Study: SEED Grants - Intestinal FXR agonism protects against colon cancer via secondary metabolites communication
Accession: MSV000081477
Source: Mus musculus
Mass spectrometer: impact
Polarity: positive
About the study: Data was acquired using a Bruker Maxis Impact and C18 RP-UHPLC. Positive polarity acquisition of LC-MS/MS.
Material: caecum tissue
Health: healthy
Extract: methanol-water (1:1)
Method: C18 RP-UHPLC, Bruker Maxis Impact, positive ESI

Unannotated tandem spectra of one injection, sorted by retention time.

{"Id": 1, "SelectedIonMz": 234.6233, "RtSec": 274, "ms2": [[91.044, 75], [92.054, 75], [116.048, 120], [128.052, 72], [143.069, 60], [144.045, 240], [152.058, 95], [166.076, 55], [172.037, 142], [174.045, 67], [180.088, 77], [181.086, 126], [182.097, 267], [183.102, 942], [184.105, 252], [190.054, 57], [196.111, 127], [197.118, 999], [198.123, 250], [200.119, 110], [203.057, 69], [204.049, 62]]}

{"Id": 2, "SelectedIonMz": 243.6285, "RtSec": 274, "ms2": [[91.047, 70], [99.062, 105], [116.049, 95], [144.044, 127], [155.083, 45], [163.063, 42], [166.076, 49], [172.039, 271], [181.088, 110], [182.096, 212], [183.102, 939], [184.106, 149], [196.111, 162], [197.118, 999], [198.122, 197], [200.105, 104]]}

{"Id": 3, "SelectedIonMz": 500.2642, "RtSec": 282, "ms2": [[197.118, 313], [198.121, 44], [210.127, 55], [211.133, 999], [212.137, 155], [500.264, 250]]}

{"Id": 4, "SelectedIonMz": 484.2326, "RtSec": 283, "ms2": [[196.112, 138], [197.118, 999], [198.121, 127]]}

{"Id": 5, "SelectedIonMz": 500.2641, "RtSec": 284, "ms2": [[196.111, 53], [197.118, 392], [198.121, 54], [210.127, 113], [211.133, 999], [212.137, 149], [500.264, 184]]}

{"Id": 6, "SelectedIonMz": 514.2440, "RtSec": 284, "ms2": [[183.102, 290], [184.086, 72], [224.107, 87], [225.113, 999], [226.117, 118]]}

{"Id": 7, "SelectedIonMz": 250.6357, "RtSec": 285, "ms2": [[163.060, 50], [196.113, 197], [197.117, 999], [198.121, 281], [199.123, 54], [211.129, 55]]}

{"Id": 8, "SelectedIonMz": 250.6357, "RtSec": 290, "ms2": [[98.055, 205], [106.070, 172], [172.040, 44], [196.111, 163], [197.118, 999], [198.122, 192], [210.126, 54], [211.133, 247], [212.142, 54]]}

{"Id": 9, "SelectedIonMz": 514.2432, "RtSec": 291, "ms2": [[183.101, 210], [184.087, 74], [224.106, 103], [225.113, 999], [226.116, 159]]}

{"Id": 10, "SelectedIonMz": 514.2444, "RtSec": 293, "ms2": [[183.102, 144], [184.086, 135], [224.107, 85], [225.113, 999], [226.116, 137]]}

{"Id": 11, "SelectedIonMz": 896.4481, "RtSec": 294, "ms2": [[136.076, 755], [217.118, 999], [227.176, 181], [460.251, 214], [485.221, 213], [547.280, 447], [575.761, 274], [576.259, 190], [625.290, 727], [625.790, 371], [676.329, 349], [681.836, 384], [682.335, 429], [682.833, 198], [738.375, 319], [738.872, 250], [763.356, 545], [773.893, 529], [774.395, 392], [855.926, 195], [864.405, 857], [865.411, 326]]}

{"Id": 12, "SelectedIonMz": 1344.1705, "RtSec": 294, "ms2": [[327.170, 120], [385.178, 107], [456.209, 169], [456.245, 108], [484.236, 119], [547.284, 161], [548.290, 90], [555.280, 288], [684.319, 225], [763.357, 138], [815.362, 141], [864.422, 157], [969.434, 98], [977.482, 111], [987.448, 140], [1140.563, 166], [1141.575, 131], [1211.594, 169], [1236.118, 105], [1324.675, 134], [1325.683, 90], [1344.180, 999]]}

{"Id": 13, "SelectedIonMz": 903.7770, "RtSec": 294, "ms2": [[136.074, 987], [169.100, 341], [196.098, 391], [217.116, 999], [299.170, 266], [456.207, 271], [547.283, 321], [625.290, 682], [625.791, 419], [676.319, 407], [681.834, 395], [682.336, 361], [693.321, 270], [738.373, 391], [738.881, 311], [763.360, 752], [764.360, 319], [773.895, 551], [774.388, 282], [864.409, 900], [865.408, 376], [903.773, 842]]}

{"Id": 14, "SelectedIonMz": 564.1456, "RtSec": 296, "ms2": [[446.117, 42], [503.135, 26], [505.132, 521], [506.134, 149], [507.139, 28], [562.149, 32], [564.144, 999]]}

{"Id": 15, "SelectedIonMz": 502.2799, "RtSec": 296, "ms2": [[119.086, 45], [173.131, 52], [175.150, 41], [196.109, 148], [197.118, 999], [198.121, 118], [210.131, 102], [211.095, 210], [211.134, 814], [212.101, 40], [212.139, 231], [487.254, 71], [502.281, 614]]}

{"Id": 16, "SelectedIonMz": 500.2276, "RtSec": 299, "ms2": [[183.102, 108], [196.110, 57], [197.118, 361], [198.123, 50], [210.092, 64], [210.127, 118], [211.097, 646], [211.134, 999], [212.103, 61], [212.139, 154]]}

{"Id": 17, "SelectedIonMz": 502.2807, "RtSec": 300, "ms2": [[147.116, 48], [187.149, 42], [196.113, 81], [197.118, 807], [198.120, 99], [210.127, 43], [211.134, 999], [212.138, 250], [487.253, 53], [502.279, 440]]}

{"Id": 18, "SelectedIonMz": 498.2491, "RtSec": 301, "ms2": [[196.111, 50], [197.120, 116], [210.127, 119], [211.133, 999], [212.136, 110]]}

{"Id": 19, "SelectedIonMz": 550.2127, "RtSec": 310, "ms2": [[194.093, 49], [195.103, 372], [196.110, 399], [197.119, 69], [276.070, 95], [277.075, 999], [278.076, 100], [375.179, 62], [376.180, 44], [491.267, 46], [547.333, 42]]}

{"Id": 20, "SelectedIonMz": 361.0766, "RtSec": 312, "ms2": [[304.093, 99], [328.063, 57], [330.076, 65], [348.086, 999], [349.090, 172], [361.077, 72]]}

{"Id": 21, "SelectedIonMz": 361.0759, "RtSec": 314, "ms2": [[104.061, 50], [105.033, 53], [107.054, 85], [114.070, 55], [164.122, 62], [246.994, 59], [262.977, 52], [276.105, 89], [279.215, 56], [286.083, 58], [299.116, 59], [301.076, 53], [302.081, 179], [304.094, 88], [309.930, 54], [325.298, 54], [328.063, 64], [348.087, 999], [349.094, 294], [356.047, 52], [359.196, 79], [361.081, 69]]}

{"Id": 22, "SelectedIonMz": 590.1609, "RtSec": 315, "ms2": [[197.117, 25], [472.135, 38], [529.150, 37], [531.147, 505], [532.150, 165], [533.154, 31], [588.164, 41], [590.160, 999]]}

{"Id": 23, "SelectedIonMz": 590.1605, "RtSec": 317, "ms2": [[472.133, 32], [529.149, 44], [531.147, 523], [532.150, 152], [533.149, 23], [588.165, 60], [590.161, 999]]}

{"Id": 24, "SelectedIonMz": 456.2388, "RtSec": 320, "ms2": [[182.096, 129], [183.102, 999], [184.106, 136]]}

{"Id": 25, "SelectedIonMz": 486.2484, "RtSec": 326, "ms2": [[145.101, 53], [146.060, 74], [173.133, 53], [189.124, 43], [198.090, 174], [212.107, 114], [213.113, 999], [214.117, 133], [274.143, 89]]}

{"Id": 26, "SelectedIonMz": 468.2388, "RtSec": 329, "ms2": [[196.111, 133], [197.118, 999], [198.121, 150]]}

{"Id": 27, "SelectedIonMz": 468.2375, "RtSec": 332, "ms2": [[159.117, 41], [182.097, 62], [183.102, 127], [187.145, 45], [196.111, 105], [197.118, 999], [198.121, 194], [468.241, 70]]}

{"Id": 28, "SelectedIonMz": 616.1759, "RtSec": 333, "ms2": [[498.149, 21], [555.167, 20], [557.162, 440], [558.168, 121], [614.185, 83], [616.177, 999]]}

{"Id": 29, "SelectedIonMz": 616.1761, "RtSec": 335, "ms2": [[498.150, 24], [555.168, 42], [557.163, 431], [558.165, 161], [559.167, 30], [614.180, 51], [616.176, 999]]}

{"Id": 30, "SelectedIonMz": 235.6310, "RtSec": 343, "ms2": [[166.076, 55], [182.095, 136], [183.102, 999], [184.105, 163], [197.118, 345], [198.122, 70]]}

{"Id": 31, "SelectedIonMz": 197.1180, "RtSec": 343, "ms2": [[106.069, 45], [115.057, 64], [150.064, 46], [150.957, 46], [153.070, 100], [154.083, 47], [155.084, 554], [155.977, 48], [156.081, 65], [166.095, 59], [167.079, 84], [168.088, 102], [176.991, 44], [181.085, 321], [182.094, 228], [195.104, 118], [197.117, 999]]}

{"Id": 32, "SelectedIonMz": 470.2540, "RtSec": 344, "ms2": [[183.102, 78], [196.112, 123], [197.118, 999], [198.121, 148]]}

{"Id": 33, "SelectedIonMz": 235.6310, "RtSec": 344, "ms2": [[153.068, 43], [158.066, 41], [164.066, 47], [166.074, 73], [169.094, 61], [182.095, 215], [183.103, 999], [184.104, 133], [196.111, 188], [197.118, 295], [198.119, 113]]}

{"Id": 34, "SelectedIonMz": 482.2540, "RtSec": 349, "ms2": [[109.065, 88], [185.134, 47], [196.111, 216], [197.118, 999], [198.122, 137], [210.128, 174], [211.133, 922], [212.140, 153], [276.172, 56], [278.190, 58], [467.222, 67], [482.256, 502]]}

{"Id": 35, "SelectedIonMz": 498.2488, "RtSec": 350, "ms2": [[182.095, 49], [183.102, 327], [184.086, 103], [224.110, 135], [225.112, 999], [226.116, 185]]}

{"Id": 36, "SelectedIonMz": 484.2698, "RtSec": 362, "ms2": [[196.112, 85], [197.118, 994], [198.121, 161], [210.128, 66], [211.134, 999], [212.138, 179], [469.245, 71], [484.269, 817]]}

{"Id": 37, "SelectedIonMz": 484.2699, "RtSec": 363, "ms2": [[196.112, 125], [197.118, 999], [198.121, 151], [210.127, 87], [211.134, 957], [212.138, 166], [469.247, 59], [484.270, 669]]}

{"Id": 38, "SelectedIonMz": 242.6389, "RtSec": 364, "ms2": [[182.094, 61], [196.111, 148], [197.118, 999], [198.122, 231], [211.135, 115]]}

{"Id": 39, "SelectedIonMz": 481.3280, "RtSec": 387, "ms2": [[101.054, 42], [107.082, 47], [114.967, 48], [119.095, 49], [140.064, 46], [149.096, 40], [184.072, 43], [186.131, 40], [210.128, 43], [234.969, 43], [279.099, 40], [295.122, 41], [308.048, 40], [309.204, 44], [376.323, 41], [397.145, 40], [426.825, 48], [450.222, 45], [452.829, 47], [478.329, 118], [479.337, 56], [481.327, 999]]}

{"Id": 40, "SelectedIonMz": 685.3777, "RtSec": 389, "ms2": [[141.140, 32], [157.047, 31], [158.089, 35], [169.045, 29], [170.066, 32], [173.023, 28], [209.080, 27], [228.136, 27], [244.977, 28], [271.961, 27], [305.208, 28], [354.703, 30], [392.197, 34], [620.370, 29], [620.740, 32], [621.812, 28], [622.030, 328], [623.036, 66], [633.246, 30], [645.274, 27], [682.403, 32], [685.375, 999]]}

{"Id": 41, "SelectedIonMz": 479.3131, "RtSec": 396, "ms2": [[86.095, 21], [119.085, 22], [121.107, 19], [122.104, 22], [165.054, 23], [165.089, 20], [174.000, 18], [179.106, 17], [182.109, 22], [207.181, 22], [219.135, 18], [235.082, 17], [252.862, 22], [253.964, 21], [255.047, 19], [308.294, 72], [326.198, 17], [339.290, 39], [340.289, 17], [352.245, 20], [375.050, 19], [479.313, 999]]}

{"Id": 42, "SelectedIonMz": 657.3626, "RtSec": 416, "ms2": [[81.032, 92], [98.985, 335], [109.027, 214], [127.039, 197], [155.009, 193], [171.005, 135], [173.022, 384], [183.002, 77], [187.107, 58], [197.026, 53], [204.034, 45], [207.005, 999], [225.015, 138], [243.025, 430], [245.041, 116], [263.036, 75], [269.148, 44], [281.038, 303], [299.049, 75], [317.063, 286], [360.284, 51], [491.718, 48]]}

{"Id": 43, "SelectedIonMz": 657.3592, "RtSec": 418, "ms2": [[97.027, 74], [98.985, 160], [99.045, 73], [109.029, 421], [127.038, 172], [155.007, 216], [171.004, 94], [173.023, 362], [183.006, 172], [207.006, 999], [208.009, 140], [225.015, 200], [233.940, 58], [243.027, 316], [281.040, 402], [299.049, 65], [317.063, 329], [319.063, 58], [428.145, 53], [497.793, 64], [507.689, 55], [509.560, 57]]}

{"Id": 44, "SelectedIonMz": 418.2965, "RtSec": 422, "ms2": [[96.062, 46], [119.050, 93], [121.100, 67], [123.042, 125], [131.086, 46], [136.075, 999], [137.078, 70], [147.042, 151], [149.132, 47], [165.053, 382], [182.079, 261], [306.296, 40], [371.236, 55]]}

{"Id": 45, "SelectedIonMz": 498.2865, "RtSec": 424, "ms2": [[196.112, 44], [197.118, 505], [198.122, 59], [210.127, 77], [211.134, 999], [212.138, 166], [498.285, 351]]}

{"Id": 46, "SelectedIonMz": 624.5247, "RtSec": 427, "ms2": [[323.255, 91], [477.990, 50], [540.005, 134], [558.016, 51], [622.029, 999]]}

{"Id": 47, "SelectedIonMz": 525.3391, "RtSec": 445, "ms2": [[105.070, 42], [121.095, 43], [155.051, 55], [156.888, 53], [195.051, 57], [197.118, 42], [212.984, 56], [219.018, 42], [219.060, 44], [253.000, 43], [255.176, 44], [306.174, 47], [324.993, 50], [333.240, 53], [350.938, 42], [379.391, 56], [398.955, 44], [438.991, 42], [465.344, 58], [484.696, 41], [491.240, 53], [525.339, 999]]}

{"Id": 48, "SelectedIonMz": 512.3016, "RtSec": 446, "ms2": [[197.118, 351], [198.119, 48], [210.127, 90], [211.134, 999], [212.139, 79], [512.300, 279]]}

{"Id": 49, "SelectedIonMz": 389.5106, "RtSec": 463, "ms2": [[134.074, 458], [146.103, 445], [148.971, 454], [150.057, 999], [151.063, 458], [154.963, 523], [162.956, 424], [164.066, 614], [174.092, 428], [177.016, 428], [178.089, 441], [189.008, 484], [190.162, 502], [199.141, 458], [203.016, 519], [209.086, 467], [210.966, 454], [217.044, 484], [276.012, 597], [304.785, 484], [324.734, 445], [387.235, 441]]}

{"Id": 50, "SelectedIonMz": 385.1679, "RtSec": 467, "ms2": [[128.985, 288], [131.000, 344], [140.984, 999], [142.979, 409], [142.998, 336], [153.994, 561], [158.995, 299], [166.999, 831], [169.015, 266], [170.993, 327], [172.987, 272], [174.988, 660], [181.012, 350], [185.008, 318], [186.990, 484], [189.006, 592], [191.002, 306], [194.993, 309], [197.011, 350], [201.002, 269], [205.015, 435], [209.010, 641]]}

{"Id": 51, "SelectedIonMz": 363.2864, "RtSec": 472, "ms2": [[140.985, 999], [142.980, 310], [142.999, 376], [148.990, 273], [151.004, 347], [153.993, 376], [157.016, 479], [158.994, 421], [161.009, 270], [163.004, 287], [167.000, 798], [168.996, 287], [169.013, 381], [174.991, 346], [177.019, 313], [179.000, 385], [185.011, 628], [189.005, 611], [191.001, 332], [201.006, 457], [203.020, 303], [223.024, 510]]}

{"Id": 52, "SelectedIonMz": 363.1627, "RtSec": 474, "ms2": [[130.999, 549], [132.995, 364], [140.983, 578], [142.980, 683], [143.000, 739], [149.010, 530], [153.992, 354], [157.016, 467], [158.997, 405], [167.000, 567], [168.991, 369], [169.015, 364], [174.990, 502], [183.030, 341], [185.010, 697], [187.005, 516], [189.007, 999], [191.002, 595], [201.006, 302], [205.012, 338], [209.011, 433], [211.030, 303]]}

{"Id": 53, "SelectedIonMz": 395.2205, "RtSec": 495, "ms2": [[116.981, 146], [131.000, 140], [140.984, 118], [143.000, 206], [148.962, 186], [149.010, 153], [156.980, 179], [158.995, 235], [161.012, 148], [167.035, 117], [170.997, 288], [173.009, 169], [174.989, 999], [176.986, 325], [177.005, 292], [185.012, 243], [187.025, 136], [189.005, 759], [191.001, 140], [191.021, 164], [199.025, 175], [203.022, 202]]}

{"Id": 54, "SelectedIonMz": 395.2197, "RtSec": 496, "ms2": [[116.982, 252], [131.003, 145], [148.963, 235], [153.022, 127], [157.017, 169], [158.994, 292], [161.007, 137], [167.039, 159], [170.993, 218], [173.010, 398], [174.990, 999], [177.003, 323], [178.999, 150], [181.050, 140], [185.010, 418], [189.006, 825], [191.000, 189], [195.066, 190], [199.027, 201], [203.021, 199], [209.084, 141], [367.194, 148]]}

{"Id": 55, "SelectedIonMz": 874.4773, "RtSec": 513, "ms2": [[210.129, 149], [211.134, 999], [212.139, 160]]}

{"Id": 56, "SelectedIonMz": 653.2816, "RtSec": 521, "ms2": [[99.026, 86], [140.064, 61], [147.119, 113], [197.006, 57], [231.084, 60], [255.024, 88], [274.035, 48], [311.081, 59], [329.097, 445], [330.103, 89], [331.096, 45], [352.999, 297], [409.062, 577], [410.069, 93], [485.093, 105], [541.157, 963], [542.164, 222], [543.169, 70], [597.221, 999], [598.224, 343], [599.209, 45], [653.286, 559]]}

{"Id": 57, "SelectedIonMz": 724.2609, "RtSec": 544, "ms2": [[667.200, 56], [683.233, 999], [684.237, 323], [685.234, 500], [686.234, 96]]}

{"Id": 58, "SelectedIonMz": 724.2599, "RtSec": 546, "ms2": [[101.070, 63], [627.172, 80], [667.200, 109], [669.201, 121], [683.231, 999], [684.237, 462], [685.228, 501], [686.239, 172]]}

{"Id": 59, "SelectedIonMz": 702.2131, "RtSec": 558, "ms2": [[167.057, 278], [223.065, 361], [224.066, 96], [225.042, 202], [281.051, 144], [285.012, 273], [297.084, 115], [299.061, 545], [300.063, 143], [301.060, 140], [303.022, 240], [341.018, 67], [355.070, 999], [356.071, 474], [357.066, 115], [359.029, 493], [360.025, 82], [361.029, 84], [371.103, 253], [373.083, 137], [429.090, 166], [430.091, 78]]}

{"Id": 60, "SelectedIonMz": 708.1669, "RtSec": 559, "ms2": [[86.995, 69], [147.042, 69], [184.073, 199], [185.046, 96], [204.086, 72], [260.200, 89], [266.998, 95], [279.173, 70], [284.818, 89], [301.071, 66], [356.076, 91], [357.095, 66], [359.071, 136], [361.040, 79], [363.019, 64], [374.080, 72], [394.948, 63], [431.075, 66], [524.909, 73], [654.334, 69], [681.898, 64], [708.168, 999]]}

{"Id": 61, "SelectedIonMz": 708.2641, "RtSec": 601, "ms2": [[333.064, 48], [651.210, 102], [667.237, 999], [667.736, 63], [668.238, 426], [668.739, 43], [669.233, 527], [670.235, 105], [685.250, 58], [687.249, 42]]}

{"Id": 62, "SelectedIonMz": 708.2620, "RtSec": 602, "ms2": [[651.205, 100], [667.235, 999], [668.237, 323], [669.234, 372], [670.233, 148], [671.220, 69], [685.246, 87]]}

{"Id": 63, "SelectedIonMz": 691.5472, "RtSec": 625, "ms2": [[162.051, 39], [176.977, 46], [180.922, 38], [185.821, 41], [190.900, 116], [223.105, 40], [289.806, 37], [346.998, 34], [353.271, 56], [354.272, 46], [361.265, 38], [368.169, 38], [393.783, 42], [558.935, 34], [579.506, 35], [687.785, 47], [688.123, 51], [691.547, 999]]}
